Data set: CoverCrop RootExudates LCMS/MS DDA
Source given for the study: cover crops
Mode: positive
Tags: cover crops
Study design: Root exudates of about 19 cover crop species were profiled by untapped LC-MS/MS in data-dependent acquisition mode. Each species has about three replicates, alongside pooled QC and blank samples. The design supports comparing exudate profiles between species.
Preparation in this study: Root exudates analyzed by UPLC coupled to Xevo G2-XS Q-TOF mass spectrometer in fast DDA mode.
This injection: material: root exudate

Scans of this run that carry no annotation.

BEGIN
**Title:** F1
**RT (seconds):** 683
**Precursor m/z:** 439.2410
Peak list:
207.0736=5.1 | 225.0719=11.4
271.0886=5.4 | 281.1381=12.1
327.1441=100.0 | 328.1437=5.6
END

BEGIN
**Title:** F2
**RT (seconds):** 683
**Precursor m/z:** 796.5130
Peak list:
232.9092=7.3 | 415.3514=15.5
440.1625=5.2 | 505.1520=6.4
525.0560=12.8 | 641.5137=5.2
704.6577=8.7 | 735.2188=5.5
751.5247=9.9 | 775.8258=9.6
796.5059=100.0
END

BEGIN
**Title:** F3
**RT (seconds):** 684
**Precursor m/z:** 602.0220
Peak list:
107.0813=30.0 | 125.0922=33.3
140.0681=48.3 | 146.0914=45.0
157.1014=30.0 | 231.0995=66.7
276.0789=36.6 | 325.2720=46.7
335.2152=35.0 | 337.1698=78.3
369.0359=35.0 | 386.2305=56.7
391.2252=33.3 | 449.0699=33.3
456.2748=50.0 | 466.2589=100.0
505.3449=33.3 | 518.2582=33.3
524.8516=40.0 | 567.4196=61.7
573.3302=38.3 | 584.6409=33.3
END

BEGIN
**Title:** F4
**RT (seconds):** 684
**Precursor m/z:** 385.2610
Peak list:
100.1141=72.7 | 121.0972=36.4
125.0593=100.0 | 131.9293=47.3
133.9330=32.7 | 151.0775=32.7
174.0262=38.2 | 181.0443=40.0
205.1568=54.5 | 218.1228=32.7
225.1599=83.6 | 250.1215=36.4
255.0815=32.7 | 256.2697=43.6
257.1870=38.2 | 261.1993=45.5
268.1400=52.7 | 268.1735=85.5
353.8139=34.5 | 369.2475=36.4
385.2588=36.4
END

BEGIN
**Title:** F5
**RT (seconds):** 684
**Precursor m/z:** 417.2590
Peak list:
111.0017=4.0 | 111.0180=16.2
112.0139=4.2 | 129.0181=100.0
129.0260=14.6 | 138.9954=6.8
139.0068=24.0 | 157.0159=18.1
158.0251=12.7 | 162.0992=4.5
185.0773=15.5 | 185.0863=12.9
214.0863=4.4 | 219.0949=4.0
244.1671=4.5
END

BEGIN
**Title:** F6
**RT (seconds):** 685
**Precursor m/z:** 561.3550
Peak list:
73.0267=3.9 | 139.0981=7.0
185.8280=4.4 | 216.0147=3.9
218.1208=7.4 | 237.0052=6.1
247.0522=4.4 | 289.1301=4.4
313.0001=6.3 | 334.9300=7.0
335.1978=5.4 | 340.2264=4.4
361.1736=9.8 | 377.2368=14.2
419.2711=6.5 | 439.8092=7.8
519.2668=8.1 | 521.3254=4.1
522.2368=4.1 | 548.3680=8.5
553.8384=6.5 | 561.3618=100.0
END

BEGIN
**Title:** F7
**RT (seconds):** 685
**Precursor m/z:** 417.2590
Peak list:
111.0099=19.7 | 129.0181=100.0
139.0046=33.0 | 147.0314=4.2
157.0147=9.0 | 175.0282=5.7
185.0817=33.4 | 185.0932=7.9
230.0508=4.2 | 239.8548=4.2
259.2157=4.6 | 417.2591=4.8
END

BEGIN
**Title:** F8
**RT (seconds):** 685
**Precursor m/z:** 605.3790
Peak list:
194.0707=12.1 | 221.1364=16.7
239.8624=14.6 | 298.1825=14.1
345.1752=11.1 | 365.7117=9.6
367.2751=12.1 | 372.4465=14.6
378.3139=10.1 | 394.7364=10.1
437.1932=17.2 | 437.2300=10.6
438.2211=21.7 | 537.3456=12.1
542.7879=28.8 | 569.9751=13.6
570.3046=15.7 | 573.8625=10.6
576.3879=13.6 | 589.0480=18.7
594.9554=9.6 | 605.3755=100.0
END

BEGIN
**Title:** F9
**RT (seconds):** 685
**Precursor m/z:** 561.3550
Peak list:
109.1147=79.2 | 115.0760=37.7
120.0588=35.8 | 162.9721=37.7
177.1267=37.7 | 268.9869=41.5
270.1156=56.6 | 277.1534=45.3
347.0350=43.4 | 351.9997=37.7
400.0282=35.8 | 411.8536=43.4
424.9628=37.7 | 429.2473=60.4
439.8083=37.7 | 460.3452=37.7
500.3970=37.7 | 503.3816=62.3
505.2894=62.3 | 521.2758=39.6
539.3903=100.0 | 542.5262=43.4
END

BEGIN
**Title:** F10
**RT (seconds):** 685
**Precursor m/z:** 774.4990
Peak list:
388.1830=5.4 | 408.1992=3.8
446.3814=4.4 | 452.5495=4.4
491.9092=5.4 | 499.7178=5.4
520.4401=7.7 | 559.8058=10.6
605.1693=4.0 | 617.3739=4.8
636.0338=4.0 | 645.2642=3.8
652.7940=5.2 | 665.3688=4.0
675.5855=5.0 | 734.0048=4.2
739.4906=6.5 | 757.4362=6.7
774.4951=100.0
END

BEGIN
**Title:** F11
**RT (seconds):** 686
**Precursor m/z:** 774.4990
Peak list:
205.1469=5.3 | 253.1418=5.3
253.1566=8.8 | 257.1229=4.3
411.1496=5.1 | 426.1646=4.3
446.9637=6.2 | 503.6821=3.8
555.7685=4.9 | 575.4204=4.1
596.3764=4.3 | 613.4752=5.6
620.9249=9.2 | 649.8912=6.2
677.7171=4.9 | 690.2041=3.8
697.1020=4.3 | 756.9213=4.3
774.5037=100.0
END

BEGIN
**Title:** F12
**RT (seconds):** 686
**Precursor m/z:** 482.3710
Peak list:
133.0892=8.6 | 141.1737=5.5
177.1272=4.6 | 239.1444=4.4
261.0607=4.4 | 266.9130=4.2
268.1155=4.8 | 306.8487=6.0
315.9907=4.4 | 319.1748=4.4
341.1589=4.2 | 363.1789=4.4
381.0617=6.6 | 440.2760=18.5
441.2453=4.8 | 441.2752=100.0
441.3028=22.5 | 442.2707=8.1
457.7985=4.4
END

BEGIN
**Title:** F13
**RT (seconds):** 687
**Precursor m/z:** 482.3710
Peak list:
89.0575=7.3 | 125.0932=4.8
151.0029=4.2 | 327.1637=7.3
329.1536=8.3 | 381.2492=4.4
397.3272=5.5 | 440.2715=8.2
441.2730=100.0 | 441.3036=12.4
442.2650=4.0 | 442.2875=18.3
451.5541=4.4 | 454.2644=6.6
END

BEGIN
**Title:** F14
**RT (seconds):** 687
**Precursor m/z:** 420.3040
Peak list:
171.1379=100.0 | 172.1421=10.8
END

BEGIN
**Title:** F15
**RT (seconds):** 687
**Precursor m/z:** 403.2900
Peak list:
80.9474=4.1 | 105.0329=5.2
115.0589=4.5 | 171.1400=100.0
172.1313=4.5 | 172.1451=8.6
201.0829=4.8 | 250.1739=5.4
257.1222=5.4 | 259.0968=8.2
279.8230=4.5 | 299.1190=4.5
302.1292=5.4 | 308.3301=4.1
321.2096=5.6 | 346.2782=6.5
354.1634=4.3 | 362.2377=4.5
363.0337=4.8 | 363.2392=4.1
END

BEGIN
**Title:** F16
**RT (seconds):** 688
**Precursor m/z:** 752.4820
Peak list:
89.0595=47.4 | 291.0789=76.3
315.1710=47.4 | 325.1292=55.3
333.2004=55.3 | 368.2760=89.5
379.0471=63.1 | 396.0973=76.3
398.3992=52.6 | 422.5150=52.6
451.2292=100.0 | 464.0422=50.0
468.2943=73.7 | 471.3083=52.6
527.8373=52.6 | 535.3799=84.2
567.8646=47.4 | 625.5319=52.6
645.9591=50.0 | 666.9987=47.4
734.7393=63.1
END

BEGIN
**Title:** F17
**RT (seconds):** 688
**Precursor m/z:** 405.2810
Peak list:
71.0478=4.8 | 133.9983=6.0
139.0389=7.7 | 203.0339=5.8
213.1625=4.2 | 247.1727=4.6
250.1845=19.1 | 250.9163=6.4
251.1797=4.8 | 251.1970=4.8
263.1553=4.4 | 263.1765=100.0
264.1684=7.5 | 264.1807=6.6
277.0493=5.6 | 277.2007=4.2
289.1847=4.0 | 291.1039=4.0
358.2471=7.7
END

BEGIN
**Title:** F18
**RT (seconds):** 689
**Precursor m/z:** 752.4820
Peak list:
133.0839=2.9 | 149.0557=2.6
191.1192=3.1 | 351.0498=3.1
384.2487=3.5 | 388.2677=5.7
397.1700=3.2 | 432.0090=2.8
448.9978=3.2 | 481.9251=4.1
502.8375=2.6 | 564.9979=3.5
570.9370=2.6 | 581.3548=2.9
592.5306=2.6 | 647.6570=2.6
711.4377=2.8 | 735.4318=2.6
752.4880=100.0
END

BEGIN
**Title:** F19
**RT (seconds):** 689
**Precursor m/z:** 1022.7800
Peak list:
115.0753=42.7 | 115.0855=17.4
117.0866=35.3 | 117.0928=40.6
175.1273=61.4 | 175.1351=100.0
231.1608=15.8 | 233.1783=57.7
275.2289=38.0 | 291.2102=20.6
291.2237=43.5 | 323.2573=37.2
407.3044=26.9 | 465.3515=21.4
465.3687=19.0 | 466.3537=15.8
755.5654=28.5 | 832.6232=38.8
853.1879=16.6 | 950.4119=22.1
1005.7200=37.2 | 1005.7580=35.6
END

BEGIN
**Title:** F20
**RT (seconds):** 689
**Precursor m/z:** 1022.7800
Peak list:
115.0915=7.7 | 117.0873=4.8
175.1409=8.7 | 213.1446=5.1
233.1737=10.6 | 233.1847=4.8
291.2196=5.1 | 291.2350=12.3
349.2669=6.5 | 350.2660=6.0
465.3380=4.8 | 485.8690=6.0
490.3785=4.8 | 505.6041=10.1
609.8663=4.8 | 639.4807=8.0
724.9805=5.1 | 748.8010=4.8
755.5811=5.3 | 940.9631=10.9
1015.9851=5.1 | 1022.7750=100.0
END

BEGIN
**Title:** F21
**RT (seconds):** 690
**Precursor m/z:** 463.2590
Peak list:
113.0748=5.0 | 123.0798=6.3
135.0807=5.5 | 140.0777=4.7
167.9332=12.4 | 296.0168=7.1
343.7205=5.5 | 349.1844=12.9
354.1967=8.4 | 355.2066=15.7
355.2231=100.0 | 355.2452=12.4
356.2269=5.6 | 373.2007=12.7
382.3977=5.5 | 382.4146=17.4
389.2972=9.5 | 401.0971=5.0
406.1599=6.9 | 422.3071=15.5
427.3137=7.9 | 446.3099=7.4
END

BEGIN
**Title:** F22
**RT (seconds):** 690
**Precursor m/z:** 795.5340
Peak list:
88.0525=18.5 | 151.0834=7.9
175.1358=6.8 | 301.1384=6.2
330.1276=6.2 | 367.1616=11.6
386.7252=8.9 | 402.9006=6.2
427.2339=6.5 | 530.9305=6.2
533.3934=8.2 | 541.2779=9.6
566.4523=16.4 | 603.1675=6.5
628.2330=6.8 | 681.9531=6.5
701.8074=8.9 | 756.4474=9.9
768.4890=7.9 | 779.4906=10.9
787.9221=6.8 | 795.5395=100.0
END

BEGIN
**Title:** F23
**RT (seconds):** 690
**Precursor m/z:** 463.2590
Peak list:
113.0629=7.5 | 141.0877=4.1
354.2130=10.0 | 355.2208=100.0
355.2405=19.8 | 356.2314=21.6
356.2447=9.9 | 417.2725=4.3
422.3163=5.9 | 445.3217=4.3
446.3100=5.7
END

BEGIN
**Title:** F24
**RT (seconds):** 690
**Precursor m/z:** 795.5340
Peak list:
160.1403=5.6 | 171.0407=6.9
219.0274=7.2 | 265.1077=5.9
280.1803=8.1 | 457.2892=7.5
462.1756=6.5 | 481.7120=5.6
546.4329=13.4 | 590.9642=6.2
595.3970=6.2 | 636.6225=5.9
661.1149=5.6 | 754.9536=7.5
756.0107=6.5 | 778.1027=6.9
795.5342=100.0
END

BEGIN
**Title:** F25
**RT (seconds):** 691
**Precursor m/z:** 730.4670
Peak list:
112.1136=2.1 | 155.9581=1.7
194.1235=1.8 | 213.1157=2.2
265.2720=1.7 | 279.1841=2.1
289.1808=1.7 | 307.2019=1.7
358.3349=2.0 | 384.9210=1.7
437.2239=1.9 | 445.2091=2.0
447.3727=2.4 | 537.0105=1.7
541.2658=2.8 | 568.2870=2.6
677.5251=1.8 | 699.0854=2.0
716.5656=1.8 | 720.8494=3.2
730.4742=100.0
END

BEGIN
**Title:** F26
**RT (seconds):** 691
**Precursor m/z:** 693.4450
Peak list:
82.9440=43.2 | 193.0806=40.9
280.7610=100.0 | 370.2902=45.5
374.3129=54.6 | 441.3419=90.9
457.2987=40.9 | 466.9467=77.3
470.0324=54.6 | 483.0992=54.6
491.6963=40.9 | 519.7119=50.0
555.9822=40.9 | 592.3796=47.7
625.0806=56.8 | 649.1678=40.9
653.2864=70.4 | 653.3503=72.7
657.4982=65.9 | 677.3922=68.2
680.1713=54.6
END

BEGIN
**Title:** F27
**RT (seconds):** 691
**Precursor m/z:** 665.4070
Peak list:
64.9769=61.1 | 275.1539=58.3
310.1778=66.7 | 315.2350=97.2
335.8435=58.3 | 379.2017=72.2
407.9801=58.3 | 432.2134=52.8
436.8089=91.6 | 453.1197=61.1
454.2831=58.3 | 467.1871=50.0
470.8546=72.2 | 490.3037=66.7
515.7769=52.8 | 608.2856=50.0
624.3589=83.3 | 627.3846=58.3
647.4864=100.0 | 658.2841=63.9
662.3340=75.0
END

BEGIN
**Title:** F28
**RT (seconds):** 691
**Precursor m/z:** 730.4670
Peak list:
112.1116=1.2 | 139.9115=1.3
159.1339=1.2 | 180.0495=1.3
203.1689=1.2 | 219.0201=1.2
257.2494=1.2 | 262.0879=1.8
287.1246=1.6 | 289.1791=1.5
344.1164=1.2 | 371.3125=1.5
374.6870=1.4 | 446.7317=1.3
549.8614=1.6 | 601.4457=1.6
636.3679=1.4 | 639.0964=1.6
650.6525=1.4 | 658.3820=1.2
682.8811=1.2 | 730.4756=100.0
END

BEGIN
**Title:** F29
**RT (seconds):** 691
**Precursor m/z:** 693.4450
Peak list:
273.1793=62.5 | 277.0840=68.8
296.9917=100.0 | 353.1553=62.5
376.9984=81.3 | 394.7307=68.8
461.3482=75.0 | 473.8914=59.4
480.9983=87.5 | 481.1635=87.5
491.2941=93.8 | 527.4962=65.6
610.9300=62.5 | 634.4461=59.4
639.7339=59.4 | 661.3728=71.9
661.8967=87.5 | 666.0720=62.5
666.1475=75.0 | 671.4466=59.4
671.7259=65.6 | 674.0002=75.0
END

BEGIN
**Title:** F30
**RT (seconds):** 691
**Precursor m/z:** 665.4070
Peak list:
97.0994=54.6 | 115.0816=54.6
139.1116=63.6 | 155.1441=69.7
161.0087=60.6 | 218.9835=60.6
231.0946=72.7 | 344.0571=63.6
376.2067=54.6 | 396.2459=72.7
498.7369=57.6 | 534.9189=100.0
546.1820=66.7 | 550.1394=57.6
555.0934=57.6 | 609.3061=84.9
620.3073=78.8 | 625.3415=66.7
END

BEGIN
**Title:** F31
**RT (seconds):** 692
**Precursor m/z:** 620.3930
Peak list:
133.0863=100.0 | 159.1373=54.5
196.1370=54.5 | 210.1097=45.5
231.1788=56.8 | 247.0924=43.2
338.6967=47.7 | 392.2796=45.5
419.2245=77.3 | 425.0856=47.7
479.2424=45.5 | 488.2941=68.2
528.7985=43.2 | 554.5139=75.0
583.7108=50.0 | 584.4157=77.3
610.0091=61.4
END

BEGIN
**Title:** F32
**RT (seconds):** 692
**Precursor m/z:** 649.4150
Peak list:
56.0053=27.4 | 89.0597=19.0
116.0816=10.7 | 150.0439=9.8
159.1060=15.3 | 193.1325=16.7
243.1599=11.6 | 281.1879=15.8
283.2523=11.6 | 335.1849=32.0
353.2461=15.8 | 371.2033=12.1
408.1157=11.1 | 423.9998=10.2
469.2817=11.1 | 481.2914=9.8
486.9221=13.0 | 502.1842=13.9
506.3018=11.1 | 541.7992=11.1
614.5908=10.7 | 649.4083=100.0
END

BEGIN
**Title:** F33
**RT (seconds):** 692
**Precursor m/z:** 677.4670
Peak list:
164.9228=41.8 | 173.1281=36.4
176.0406=100.0 | 199.0962=45.5
244.1615=34.6 | 250.9673=54.5
251.0932=49.1 | 266.1234=43.7
291.1964=41.8 | 376.6736=34.6
399.0390=56.4 | 409.1868=72.7
446.2586=38.2 | 476.7515=36.4
533.3743=36.4 | 542.2327=80.0
565.3987=40.0 | 576.3681=41.8
591.2726=41.8 | 596.8179=43.7
637.3261=87.3 | 648.3202=56.4
END

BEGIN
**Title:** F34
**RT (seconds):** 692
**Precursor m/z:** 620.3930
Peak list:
107.0751=54.6 | 117.0949=68.2
119.0848=47.7 | 133.0850=45.5
149.1324=50.0 | 208.0829=65.9
236.1689=56.8 | 247.0595=61.4
258.1690=56.8 | 308.1935=56.8
319.9677=61.4 | 361.9676=47.7
389.1707=86.4 | 395.8591=75.0
446.3349=47.7 | 447.7734=68.2
449.0640=100.0 | 465.3328=47.7
507.1084=75.0 | 508.2670=75.0
517.0446=54.6 | 602.0408=47.7
END

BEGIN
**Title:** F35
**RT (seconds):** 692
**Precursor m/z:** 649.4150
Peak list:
126.0626=72.0 | 180.8975=56.0
291.1555=52.0 | 338.1760=80.0
351.1940=100.0 | 372.2164=40.0
373.2342=44.0 | 402.9666=40.0
415.2773=42.0 | 445.2817=52.0
446.0284=50.0 | 447.2556=40.0
451.2386=46.0 | 521.5099=48.0
531.3585=40.0 | 534.9687=58.0
560.2306=42.0 | 589.4129=62.0
603.4208=44.0 | 607.8194=50.0
621.3670=46.0 | 631.5552=40.0
END

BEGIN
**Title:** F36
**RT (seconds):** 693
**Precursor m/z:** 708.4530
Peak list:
117.0938=1.1 | 175.1318=0.8
233.1199=0.8 | 233.1741=0.8
277.1795=1.7 | 311.2638=0.9
325.2816=1.2 | 339.2526=0.8
361.2311=0.8 | 394.7177=0.9
463.3838=1.4 | 477.0814=0.9
494.1719=1.0 | 539.2725=0.9
542.3503=1.6 | 547.1276=1.1
587.6175=1.3 | 599.8256=0.9
651.3917=1.2 | 658.2720=1.4
662.4534=0.9 | 708.4610=100.0
END

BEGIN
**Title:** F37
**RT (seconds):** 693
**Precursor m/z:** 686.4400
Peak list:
139.0783=1.5 | 166.0953=1.5
175.1363=1.3 | 177.1171=2.7
179.1104=1.3 | 184.0694=1.3
215.0954=1.2 | 261.1174=5.0
291.2283=1.5 | 301.0851=1.3
440.7245=1.5 | 476.7231=1.3
553.2444=1.3 | 553.6816=1.3
586.8146=2.0 | 600.1763=1.3
604.2860=1.6 | 608.7310=1.4
611.1382=1.3 | 625.2247=1.3
656.4932=1.9 | 686.4502=100.0
END

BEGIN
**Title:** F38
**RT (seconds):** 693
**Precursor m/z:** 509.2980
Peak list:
98.9196=36.0 | 111.0891=100.0
117.0877=44.0 | 133.0971=48.0
143.0891=46.0 | 169.0838=38.0
197.0491=40.0 | 256.2548=38.0
295.0472=72.0 | 300.1117=74.0
329.9024=78.0 | 331.8322=36.0
341.1540=40.0 | 377.2298=42.0
383.2193=42.0 | 397.3917=36.0
451.2602=36.0 | 464.1309=44.0
468.2915=38.0 | 492.3308=80.0
504.8396=36.0
END

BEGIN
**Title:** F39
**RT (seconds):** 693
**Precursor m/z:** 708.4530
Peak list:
177.1163=0.9 | 212.0735=0.7
233.1741=0.7 | 238.0413=0.8
291.2013=0.9 | 302.0691=0.7
317.2391=0.9 | 324.0985=0.9
346.9116=1.1 | 406.8880=0.9
427.2466=0.9 | 450.3943=0.7
468.9531=1.0 | 498.5184=1.5
560.9189=1.0 | 570.1953=1.2
577.4466=0.9 | 589.3806=1.6
635.4180=1.4 | 665.9628=2.0
682.3799=0.7 | 708.4630=100.0
END

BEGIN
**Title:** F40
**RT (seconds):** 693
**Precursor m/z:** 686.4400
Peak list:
81.0167=25.0 | 117.0993=25.0
134.0892=25.0 | 168.1203=29.2
211.1714=27.8 | 285.2750=100.0
330.7284=30.6 | 345.1961=26.4
356.0852=82.0 | 382.0852=29.2
401.8825=52.8 | 432.1023=26.4
436.7015=27.8 | 503.1234=26.4
505.3501=29.2 | 507.2886=87.5
517.3250=29.2 | 559.2994=41.7
605.9970=36.1 | 613.1046=33.3
659.3973=31.9 | 665.3983=29.2
END

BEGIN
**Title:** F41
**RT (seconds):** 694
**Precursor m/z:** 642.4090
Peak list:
57.0399=17.6 | 133.1027=4.5
137.8169=5.5 | 191.0974=4.0
194.1205=4.2 | 208.1468=11.0
247.1255=3.4 | 284.1978=3.6
303.2023=5.7 | 372.7426=4.7
388.1607=8.7 | 390.8549=5.7
404.1731=4.0 | 447.3481=6.2
449.1272=3.4 | 481.1353=7.8
530.2429=3.8 | 567.4308=6.2
568.4480=6.2 | 600.6995=3.4
603.2078=3.6 | 642.4130=100.0
END

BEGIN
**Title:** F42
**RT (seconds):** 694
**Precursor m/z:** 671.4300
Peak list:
133.0869=17.2 | 133.0935=13.3
161.1135=10.6 | 265.1704=11.7
269.1840=12.2 | 381.2539=10.1
393.0450=15.9 | 398.1568=19.6
403.9565=14.3 | 411.0881=11.1
415.2329=10.1 | 428.2798=12.7
533.0129=13.3 | 557.1193=10.1
573.3829=19.1 | 596.9305=21.2
612.9551=10.1 | 631.3503=11.1
636.4980=10.1 | 642.9201=10.1
661.8954=10.1 | 671.4279=100.0
END

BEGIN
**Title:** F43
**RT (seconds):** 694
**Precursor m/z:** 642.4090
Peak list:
67.0165=39.7 | 89.0611=41.4
100.1160=41.4 | 117.0912=36.2
149.0609=34.5 | 204.1528=36.2
205.0190=32.8 | 205.0659=32.8
265.1060=41.4 | 267.1310=39.7
335.0303=77.6 | 339.1663=100.0
346.4294=53.4 | 385.1840=41.4
425.7477=50.0 | 432.9611=34.5
478.2591=34.5 | 499.1580=34.5
513.1210=34.5 | 553.1901=81.1
592.0538=36.2 | 601.3791=34.5
END

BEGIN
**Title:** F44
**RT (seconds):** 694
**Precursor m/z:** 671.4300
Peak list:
125.0661=24.0 | 128.0086=20.2
143.0703=23.1 | 177.1141=21.2
329.2035=19.2 | 331.2255=57.7
356.0000=100.0 | 363.0298=23.1
400.1343=23.1 | 403.1140=17.3
414.1385=20.2 | 418.8529=24.0
443.2584=17.3 | 444.1949=17.3
470.7727=17.3 | 490.8526=17.3
514.2776=23.1 | 535.9668=23.1
567.0349=19.2 | 630.4013=20.2
631.2322=27.9
END

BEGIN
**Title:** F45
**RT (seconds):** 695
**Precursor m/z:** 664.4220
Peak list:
175.0676=32.5 | 175.1341=31.2
176.1531=26.2 | 181.1048=45.0
205.0910=30.0 | 227.9929=42.5
254.2477=25.0 | 269.2287=26.2
277.8340=25.0 | 287.1656=25.0
291.2271=25.0 | 306.1593=37.5
360.1534=27.5 | 379.2353=26.2
401.7502=25.0 | 524.6097=23.8
582.4288=26.2 | 590.8953=100.0
591.3669=31.2 | 604.9465=37.5
647.4568=43.7 | 652.7609=26.2
END

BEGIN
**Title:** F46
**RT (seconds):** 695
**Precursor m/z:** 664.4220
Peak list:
211.1112=36.7 | 225.1098=95.9
233.1799=77.6 | 240.1509=36.7
247.1448=36.7 | 267.1023=47.0
272.1598=100.0 | 281.1906=40.8
309.2622=44.9 | 318.8816=36.7
327.1466=38.8 | 394.9103=36.7
430.2600=36.7 | 462.4233=44.9
495.6571=47.0 | 501.7033=36.7
531.3246=95.9 | 532.7645=44.9
535.3533=61.2 | 596.4232=63.3
651.8549=42.9 | 652.5773=51.0
END

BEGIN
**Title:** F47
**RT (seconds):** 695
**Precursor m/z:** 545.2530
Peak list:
129.0491=60.0 | 213.1010=44.0
247.9994=40.0 | 263.1278=68.0
272.2879=38.0 | 277.1050=78.0
328.0641=40.0 | 335.2512=42.0
337.0303=42.0 | 345.2596=42.0
358.2803=38.0 | 399.3081=38.0
425.1477=44.0 | 442.3463=48.0
458.4113=72.0 | 478.1720=68.0
483.3330=44.0 | 485.3777=88.0
505.2719=48.0 | 505.3247=58.0
505.3454=100.0 | 505.4145=46.0
END

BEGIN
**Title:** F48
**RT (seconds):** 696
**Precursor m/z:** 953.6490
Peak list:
318.1009=43.5 | 371.1100=39.2
481.0663=47.8 | 484.2290=43.5
484.9045=52.2 | 513.9136=65.3
607.4108=52.2 | 640.7717=43.5
709.3101=41.3 | 722.9561=39.2
791.8883=45.7 | 813.8428=69.6
818.9825=54.4 | 861.4266=43.5
873.0027=56.5 | 890.4432=100.0
899.5200=47.8 | 908.5781=39.2
END

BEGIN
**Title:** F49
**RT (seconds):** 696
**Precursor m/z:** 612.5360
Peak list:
255.2312=88.9 | 256.2377=21.8
283.2650=100.0 | 284.2664=20.8
284.2877=7.1 | 435.3206=5.0
570.2442=5.2
END

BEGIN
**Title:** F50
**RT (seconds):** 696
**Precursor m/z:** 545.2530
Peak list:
145.0483=57.1 | 216.9299=73.8
219.0065=80.9 | 231.1376=97.6
237.0741=59.5 | 238.0776=52.3
279.0891=78.5 | 279.8132=92.8
298.1599=80.9 | 377.1881=57.1
425.3165=52.3 | 437.1917=66.6
454.3005=59.5 | 462.9653=52.3
464.1933=64.2 | 465.3351=59.5
501.2472=59.5 | 502.3617=64.2
504.9623=80.9 | 505.3965=79.6
510.3977=59.5 | 517.3756=100.0
END

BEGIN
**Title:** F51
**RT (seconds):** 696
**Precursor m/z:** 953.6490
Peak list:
115.0705=1.8 | 153.0900=2.2
198.1137=1.8 | 315.1820=2.1
336.3241=4.7 | 551.3564=2.9
605.7313=3.4 | 681.3425=2.6
681.8661=2.1 | 745.7546=3.0
754.4999=2.6 | 769.0168=1.8
799.1837=2.5 | 803.3060=1.8
844.9636=2.5 | 854.2120=2.0
855.2337=1.9 | 856.1271=2.7
886.5994=2.6 | 893.6055=4.7
922.1790=2.5 | 953.6441=100.0
END

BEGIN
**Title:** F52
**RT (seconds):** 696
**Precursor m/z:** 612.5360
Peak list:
255.2337=100.0 | 256.2372=13.9
283.2652=90.3 | 284.2619=6.0
284.2763=6.4
END

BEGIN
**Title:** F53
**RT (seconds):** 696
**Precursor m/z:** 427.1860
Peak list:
111.1133=22.7 | 142.9402=72.7
142.9499=34.1 | 152.1136=32.9
155.0309=29.6 | 187.0048=22.7
205.0868=31.8 | 205.0991=23.9
237.1239=22.7 | 238.0549=22.7
239.1006=31.8 | 246.0892=22.7
258.9930=31.8 | 271.0698=100.0
275.1362=27.3 | 337.2670=30.7
342.2148=23.9 | 345.2852=38.6
371.2256=22.7 | 386.2028=30.7
387.2752=23.9 | 419.1812=28.4
END

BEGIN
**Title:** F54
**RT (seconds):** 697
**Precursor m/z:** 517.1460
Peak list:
69.0703=27.4 | 90.9791=39.3
138.9523=36.9 | 155.1015=27.4
170.9666=28.6 | 173.0153=53.6
200.1555=26.2 | 217.0291=26.2
221.1478=25.0 | 223.0923=35.7
261.0816=55.9 | 291.9513=29.8
311.1794=26.2 | 312.2340=100.0
319.2284=29.8 | 395.1454=26.2
419.2864=46.4 | 434.4370=26.2
435.2255=42.8 | 435.7538=27.4
461.2747=33.3 | 476.3121=35.7
END

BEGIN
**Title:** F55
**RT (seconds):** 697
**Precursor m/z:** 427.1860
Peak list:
107.0851=25.0 | 121.1007=25.0
135.1239=32.5 | 137.1038=23.7
153.0951=33.7 | 157.2057=23.7
158.1043=31.3 | 161.0356=23.7
241.1918=36.2 | 245.1450=26.2
301.1866=26.2 | 303.1298=100.0
322.1474=30.0 | 337.1816=28.7
382.4214=28.7 | 386.1873=46.2
386.2477=72.5 | 387.2355=31.3
387.2694=75.0 | 387.2939=82.5
409.1689=27.5 | 409.3434=68.7
END

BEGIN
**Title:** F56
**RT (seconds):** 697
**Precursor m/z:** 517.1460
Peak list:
100.1109=46.3 | 163.1063=46.3
164.9064=70.8 | 222.1794=46.3
236.1612=100.0 | 239.8630=58.5
241.1804=51.2 | 258.7774=51.2
260.9140=65.9 | 290.9077=51.2
301.2086=100.0 | 313.2065=51.2
319.1545=65.9 | 333.1205=63.4
346.1676=51.2 | 383.3850=56.1
394.8167=51.2 | 416.2365=82.9
438.1031=46.3 | 472.2939=51.2
477.1393=48.8 | 499.3720=73.2
END

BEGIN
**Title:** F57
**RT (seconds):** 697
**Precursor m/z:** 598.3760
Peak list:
60.0496=51.9 | 111.0938=46.2
115.0798=98.1 | 177.1083=50.0
233.1783=44.2 | 241.1385=61.5
261.1123=51.9 | 269.0019=67.3
288.0694=100.0 | 312.7909=67.3
321.0779=42.3 | 331.1925=96.2
401.4376=53.9 | 406.2563=80.8
434.2096=53.9 | 465.2972=67.3
515.0385=90.4 | 517.3365=46.2
521.4260=46.2 | 531.3208=46.2
541.3477=44.2 | 570.3353=50.0
END

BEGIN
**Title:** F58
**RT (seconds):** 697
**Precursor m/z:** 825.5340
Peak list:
148.0883=4.1 | 232.1062=6.6
271.9190=5.0 | 302.9706=5.6
430.7193=5.0 | 441.2267=4.5
514.1732=11.6 | 672.7808=5.2
686.3997=4.5 | 727.5456=4.5
744.9831=7.2 | 757.6782=4.3
763.1231=5.4 | 768.4562=6.0
776.9814=5.2 | 780.5067=6.6
781.3347=4.5 | 785.4607=4.3
806.0705=5.6 | 810.3591=5.4
823.4952=4.5 | 825.5234=100.0
END

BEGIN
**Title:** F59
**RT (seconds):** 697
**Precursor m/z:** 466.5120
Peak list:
109.1016=14.5 | 176.0809=13.3
184.8894=13.3 | 191.0276=10.9
201.0325=14.5 | 201.1084=21.2
223.1554=10.9 | 227.1114=20.0
239.1474=17.0 | 269.1375=20.6
278.2670=24.2 | 283.2036=14.5
285.0666=10.9 | 301.1617=17.6
385.1719=46.1 | 386.1852=24.9
401.3429=52.1 | 426.2278=11.5
427.2110=100.0 | 427.3190=42.4
428.3509=24.9 | 450.2451=17.6
END

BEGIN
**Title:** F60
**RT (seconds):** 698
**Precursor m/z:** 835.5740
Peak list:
303.6912=3.8 | 333.1533=3.2
483.1274=7.3 | 591.4153=2.8
603.3870=2.8 | 636.9415=5.8
650.4334=3.3 | 661.5030=3.2
678.3328=2.8 | 718.0891=3.8
734.0341=2.8 | 767.4785=6.2
768.4307=4.7 | 776.4116=3.0
818.5673=3.3 | 820.8264=7.9
835.5702=100.0
END

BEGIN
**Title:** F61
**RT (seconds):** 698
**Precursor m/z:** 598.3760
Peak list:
115.0745=38.7 | 151.1072=26.7
151.1540=33.4 | 181.0872=37.4
188.0787=96.0 | 227.0262=30.7
267.1678=60.1 | 308.1069=29.3
331.1868=100.0 | 334.3376=44.0
337.1936=54.7 | 370.2123=26.7
402.9682=26.7 | 418.4279=37.4
437.2318=42.7 | 454.9888=26.7
537.3294=26.7 | 554.2208=56.0
556.4348=26.7 | 558.3628=42.7
558.9399=36.0 | 576.1078=80.1
END

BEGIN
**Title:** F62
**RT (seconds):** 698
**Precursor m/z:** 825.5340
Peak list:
104.1070=4.2 | 243.1312=6.4
275.1124=3.7 | 309.1712=3.5
378.3047=3.3 | 383.3282=4.4
431.2325=3.9 | 540.3309=3.7
559.2575=3.3 | 565.2469=5.7
664.6212=12.3 | 677.1693=4.6
707.3735=3.3 | 725.5410=3.7
767.0022=4.4 | 767.4503=4.6
768.4496=3.7 | 782.1163=4.6
784.7516=4.2 | 825.5315=100.0
END

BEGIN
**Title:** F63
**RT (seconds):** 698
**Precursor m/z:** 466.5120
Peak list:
173.0966=34.5 | 201.1296=36.2
239.1384=63.8 | 266.1880=34.5
268.0792=93.1 | 294.9663=32.8
295.1245=32.8 | 322.2559=43.1
342.2502=36.2 | 354.2636=37.9
355.2326=67.2 | 371.1545=36.2
384.7700=37.9 | 385.1807=37.9
401.3182=39.6 | 410.0462=36.2
426.2899=50.0 | 427.2022=100.0
427.2331=74.1 | 427.3056=37.9
427.3233=56.9 | 429.2822=34.5
END
